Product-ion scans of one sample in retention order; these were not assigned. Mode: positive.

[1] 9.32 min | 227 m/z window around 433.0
55.055=98;82.073=14;83.057=11;83.093=34;100.079=14;100.116=100;101.118=7;111.044=14;182.154=19;210.149=8

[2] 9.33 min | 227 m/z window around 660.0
55.055=23;59.061=16;83.093=21;89.066=15;100.116=100;111.044=28;168.102=15;182.154=61;210.149=24;613.418=23

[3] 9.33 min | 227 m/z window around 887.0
87.050=40;89.066=100;100.116=49;133.086=27;164.921=28;209.165=33;210.149=61;453.344=24;872.544=77;873.547=32

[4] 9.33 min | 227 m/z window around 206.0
53.039=12;55.055=40;65.039=16;72.045=53;79.059=14;83.093=27;89.077=24;91.060=20;95.054=19;100.116=100

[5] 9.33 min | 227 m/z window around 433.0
55.055=100;82.073=16;83.057=11;83.093=33;98.100=7;100.079=13;100.116=100;111.044=15;182.154=18;210.149=9

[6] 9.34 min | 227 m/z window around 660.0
55.055=21;59.061=15;83.093=21;89.066=15;100.116=100;111.044=27;168.102=13;182.154=60;210.149=26;613.418=24

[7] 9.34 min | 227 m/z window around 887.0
87.050=34;89.066=100;100.116=37;111.044=20;133.086=25;164.921=25;209.165=27;210.149=47;872.544=68;873.548=29

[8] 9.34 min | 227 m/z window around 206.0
53.039=13;55.055=39;65.039=13;72.045=41;79.059=13;83.093=25;89.077=18;91.060=18;95.054=18;100.116=100

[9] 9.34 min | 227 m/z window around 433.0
55.055=90;82.073=14;83.057=11;83.093=33;100.079=13;100.116=100;101.118=7;111.044=16;182.154=19;210.149=8

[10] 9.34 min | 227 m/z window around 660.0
55.055=23;59.061=17;83.093=21;89.066=15;100.116=100;111.044=28;128.071=14;182.154=57;210.149=23;613.418=20

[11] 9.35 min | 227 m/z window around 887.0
87.050=36;89.066=94;100.116=37;133.086=25;164.921=26;209.165=25;210.149=50;453.344=21;872.545=100;873.548=42

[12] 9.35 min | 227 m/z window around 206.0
55.055=33;65.039=13;72.045=30;79.059=12;81.077=9;83.093=19;89.077=12;91.060=18;95.054=18;100.116=100

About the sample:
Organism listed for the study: Air samples (PM2.5)
MS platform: Q Exactive HF-X
Preparation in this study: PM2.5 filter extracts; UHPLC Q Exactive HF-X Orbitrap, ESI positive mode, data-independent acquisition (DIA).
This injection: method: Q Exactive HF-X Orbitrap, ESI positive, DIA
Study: MCOH LC-Orbitrap HRMS ESI+ POC Dataset
Repository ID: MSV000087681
